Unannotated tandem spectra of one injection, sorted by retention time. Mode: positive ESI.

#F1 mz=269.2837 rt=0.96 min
54.941 : 29
56.956 : 8
69.040 : 5
71.020 : 4
80.999 : 5
83.080 : 4
95.028 : 2
97.130 : 3
99.014 : 100
107.019 : 2
109.094 : 2
111.126 : 2
123.034 : 2
251.091 : 2

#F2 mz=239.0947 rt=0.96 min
56.950 : 24
68.955 : 19
83.055 : 16
85.950 : 14
89.041 : 22
90.911 : 34
91.924 : 29
94.968 : 22
105.898 : 13
106.904 : 14
114.062 : 14
157.953 : 36
176.099 : 14
222.012 : 100

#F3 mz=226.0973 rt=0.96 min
54.933 : 100
56.959 : 3
69.018 : 3
72.980 : 20
81.016 : 3
85.071 : 2
90.966 : 2
95.098 : 3
97.133 : 2
107.105 : 3
109.132 : 4
121.030 : 3
123.113 : 4
209.207 : 6

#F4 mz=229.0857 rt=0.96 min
54.990 : 35
57.019 : 20
67.003 : 9
68.991 : 55
83.034 : 28
88.047 : 21
95.072 : 12
96.923 : 10
105.089 : 15
108.061 : 100
109.062 : 22
114.031 : 24
115.134 : 26
150.917 : 22

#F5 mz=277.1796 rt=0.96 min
57.028 : 46
59.925 : 100
101.087 : 13
114.837 : 15
122.991 : 13
157.004 : 25
160.045 : 36
162.976 : 16
184.087 : 13
206.062 : 14
218.041 : 17
221.994 : 33
236.126 : 66
260.058 : 44

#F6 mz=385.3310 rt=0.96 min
73.016 : 15
91.003 : 17
99.037 : 14
149.068 : 22
167.036 : 18
221.089 : 44
225.070 : 100
226.993 : 16
239.028 : 50
281.093 : 4
283.178 : 3
295.137 : 13
299.041 : 27
313.347 : 3

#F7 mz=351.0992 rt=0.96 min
57.035 : 11
59.029 : 11
99.027 : 15
100.990 : 100
109.004 : 12
147.172 : 14
163.063 : 12
164.956 : 23
167.127 : 14
227.970 : 13
273.162 : 12
279.150 : 13
282.808 : 12
332.891 : 13

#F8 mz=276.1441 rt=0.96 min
56.946 : 19
95.048 : 22
96.973 : 16
98.979 : 100
109.119 : 17
110.088 : 16
115.923 : 17
135.102 : 18
137.094 : 17
138.934 : 29
203.941 : 40
222.059 : 21
230.005 : 17
259.068 : 29

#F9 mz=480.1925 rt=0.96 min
91.064 : 100
220.805 : 43
223.201 : 64
225.157 : 46
239.223 : 59
240.176 : 66
241.113 : 48
259.123 : 43
297.099 : 69
298.041 : 53
299.025 : 68
300.828 : 78
301.188 : 53
373.076 : 69

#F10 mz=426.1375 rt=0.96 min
56.971 : 8
69.017 : 2
71.053 : 15
81.040 : 2
97.057 : 2
111.140 : 2
121.106 : 11
139.130 : 26
149.044 : 2
157.067 : 3
167.028 : 1
185.078 : 24
203.069 : 100
203.819 : 2

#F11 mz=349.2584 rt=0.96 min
57.054 : 17
70.979 : 12
81.085 : 7
85.066 : 13
99.011 : 20
119.090 : 7
121.078 : 8
136.985 : 7
141.071 : 6
147.054 : 100
148.972 : 37
197.107 : 7
228.986 : 35
331.207 : 15

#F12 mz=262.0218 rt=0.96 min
58.939 : 50
69.085 : 52
81.028 : 49
95.132 : 100
109.051 : 76
121.058 : 50
123.023 : 57
137.183 : 48
143.071 : 38
147.140 : 75
161.136 : 40
165.179 : 41
217.136 : 67
245.098 : 89

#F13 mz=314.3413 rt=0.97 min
54.907 : 16
56.958 : 4
79.001 : 1
81.058 : 15
90.977 : 100
91.987 : 56
97.071 : 1
99.026 : 5
100.099 : 1
149.013 : 42
150.001 : 30
225.054 : 31
226.035 : 3
228.088 : 1

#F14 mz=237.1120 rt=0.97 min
57.002 : 48
58.960 : 100
92.946 : 27
95.091 : 79
107.113 : 34
109.050 : 55
121.154 : 50
137.090 : 63
159.110 : 29
161.149 : 31
163.130 : 33
178.972 : 44
201.202 : 39
219.893 : 48

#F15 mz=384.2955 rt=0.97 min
59.012 : 100
69.034 : 23
72.995 : 19
85.086 : 15
86.034 : 27
111.085 : 21
116.965 : 18
143.036 : 20
175.069 : 15
193.044 : 27
202.172 : 14
229.145 : 17
337.111 : 15
367.380 : 35

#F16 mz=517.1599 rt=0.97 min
73.008 : 31
82.934 : 9
91.042 : 18
167.071 : 18
220.969 : 100
224.739 : 8
225.089 : 80
239.150 : 100
285.056 : 12
295.049 : 29
354.990 : 41
358.870 : 8
446.276 : 8
471.165 : 10

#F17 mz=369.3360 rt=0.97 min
57.032 : 2
73.054 : 7
91.091 : 6
101.046 : 3
149.042 : 96
151.066 : 2
166.952 : 79
225.009 : 10
226.927 : 1
281.049 : 20
282.984 : 3
298.150 : 2
299.044 : 100
327.142 : 39

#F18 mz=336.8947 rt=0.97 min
58.890 : 50
87.020 : 100
96.957 : 33
121.126 : 94
152.878 : 38
168.976 : 34
244.907 : 55
269.147 : 41
275.056 : 30
290.759 : 88
308.276 : 76
308.716 : 74
309.037 : 70
319.012 : 66

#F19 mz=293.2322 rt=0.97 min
57.012 : 7
58.920 : 8
71.007 : 6
94.975 : 5
99.040 : 4
101.028 : 100
109.099 : 3
120.971 : 5
123.063 : 12
149.161 : 12
201.891 : 7
223.223 : 4
237.145 : 6
275.150 : 8

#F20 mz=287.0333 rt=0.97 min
55.010 : 27
56.971 : 16
63.018 : 19
68.978 : 34
72.996 : 14
99.029 : 100
111.114 : 56
117.055 : 15
124.996 : 15
160.985 : 18
161.879 : 22
163.015 : 20
218.107 : 14
269.181 : 14

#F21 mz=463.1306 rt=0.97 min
90.995 : 10
148.974 : 5
150.980 : 6
166.908 : 6
171.048 : 5
222.975 : 7
342.043 : 6
343.003 : 17
358.901 : 23
359.996 : 16
360.954 : 100
407.894 : 8
431.145 : 46
447.031 : 4

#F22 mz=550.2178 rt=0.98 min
148.864 : 44
220.890 : 47
222.155 : 98
223.113 : 99
226.054 : 45
226.973 : 57
239.033 : 85
239.893 : 100
241.063 : 85
242.081 : 62
298.099 : 44
300.105 : 73
356.113 : 42
372.226 : 51

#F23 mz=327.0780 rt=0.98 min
56.959 : 8
72.992 : 9
91.099 : 9
99.023 : 36
153.995 : 12
221.088 : 69
224.764 : 6
225.097 : 30
227.020 : 7
232.977 : 9
234.093 : 13
238.989 : 100
251.895 : 6
309.927 : 8

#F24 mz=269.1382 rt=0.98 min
54.917 : 45
56.011 : 8
57.069 : 29
58.005 : 6
71.081 : 17
84.057 : 4
87.943 : 6
93.908 : 4
95.073 : 7
99.018 : 100
99.959 : 47
105.044 : 5
108.910 : 4
111.083 : 5

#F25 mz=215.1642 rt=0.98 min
54.925 : 19
69.011 : 15
73.041 : 14
81.104 : 15
95.091 : 16
99.126 : 17
100.039 : 35
108.978 : 13
120.984 : 100
122.955 : 12
127.161 : 14
128.147 : 28
130.916 : 12
179.980 : 26

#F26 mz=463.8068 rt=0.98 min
72.960 : 13
91.092 : 10
166.990 : 6
222.967 : 6
341.988 : 6
342.865 : 14
358.948 : 16
359.941 : 9
360.962 : 100
407.764 : 16
425.913 : 11
426.291 : 10
430.834 : 12
431.158 : 25

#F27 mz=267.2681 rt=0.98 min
56.935 : 82
69.018 : 34
70.991 : 35
84.968 : 36
95.044 : 54
97.098 : 52
99.133 : 92
104.956 : 33
121.119 : 24
122.971 : 32
149.032 : 32
151.047 : 24
165.141 : 33
249.014 : 100

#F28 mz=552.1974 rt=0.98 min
148.991 : 32
167.073 : 22
221.087 : 85
223.102 : 44
225.081 : 50
226.960 : 43
239.141 : 97
240.001 : 32
241.074 : 100
294.997 : 28
296.983 : 37
298.958 : 36
301.056 : 37
371.177 : 53

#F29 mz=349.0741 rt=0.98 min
56.995 : 42
84.980 : 10
98.901 : 17
112.045 : 9
115.102 : 10
117.019 : 8
146.999 : 100
148.852 : 23
214.935 : 9
223.006 : 16
227.092 : 14
228.894 : 54
262.000 : 9
313.867 : 8

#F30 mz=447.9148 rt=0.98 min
73.048 : 24
90.954 : 19
99.021 : 100
150.030 : 25
150.947 : 20
168.081 : 16
208.912 : 71
225.082 : 29
318.797 : 38
321.079 : 24
359.810 : 22
360.889 : 53
361.952 : 46
375.898 : 20

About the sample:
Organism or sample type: Homo sapiens
Instrument: Orbitrap Eclipse
Study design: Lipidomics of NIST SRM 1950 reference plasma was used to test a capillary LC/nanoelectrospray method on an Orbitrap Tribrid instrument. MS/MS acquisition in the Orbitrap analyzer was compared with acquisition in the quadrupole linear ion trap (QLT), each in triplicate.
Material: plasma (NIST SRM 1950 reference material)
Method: MS/MS in quadrupole linear ion trap
Study: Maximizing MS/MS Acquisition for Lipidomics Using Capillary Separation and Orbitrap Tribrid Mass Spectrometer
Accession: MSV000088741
